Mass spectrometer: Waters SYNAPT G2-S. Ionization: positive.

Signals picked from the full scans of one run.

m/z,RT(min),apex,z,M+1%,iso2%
788.3922,9.97,5.5e3,-,-,-
728.3670,9.97,5.2e3,-,-,-
793.9071,9.97,4.9e3,-,-,-
722.3673,9.97,4.3e3,-,-,-
317.2252,10.03,1.0e4,-,-,-
781.4010,10.03,9.9e3,-,-,-
658.3480,10.03,8.6e3,-,-,-
568.2917,10.03,5.6e3,-,-,-
351.2306,10.12,1.3e4,-,-,-
180.1017,10.12,1.3e4,-,-,-
147.1169,10.18,1.5e4,-,-,-
302.1409,10.18,1.4e4,-,-,-
175.1115,10.18,1.3e4,-,-,-
189.1271,10.18,1.3e4,-,-,-
177.1271,10.18,1.0e4,-,-,-
215.1426,10.18,9.6e3,-,-,-
480.7895,10.18,9.3e3,-,-,-
340.1562,10.18,9.0e3,-,-,-
309.2201,10.18,8.4e3,-,-,-
145.0649,10.18,6.1e3,-,-,-
127.0543,10.18,5.9e3,-,-,-
149.1324,10.18,5.2e3,-,-,-
186.1357,10.18,4.6e3,-,-,-
144.0912,10.18,4.5e3,-,-,-
206.0479,10.18,4.0e3,-,-,-
338.1412,10.18,3.5e3,-,-,-
126.0466,10.18,3.4e3,-,-,-
123.0805,10.18,3.1e3,-,-,-
108.0116,10.18,2.6e3,-,-,-
481.3148,10.27,1.5e4,-,-,-
481.3362,10.27,8.0e3,-,-,-
518.2249,10.27,6.2e3,-,-,-
116.0592,10.27,3.2e3,-,-,-
130.0754,10.27,2.9e3,-,-,-
358.2030,10.27,2.9e3,-,-,-
174.1357,10.27,2.4e3,-,-,-
147.0801,10.27,2.2e3,-,-,-
561.3534,10.33,3.1e3,-,-,-
317.1601,10.33,2.9e3,-,-,-
201.1270,10.42,5.2e3,-,-,-
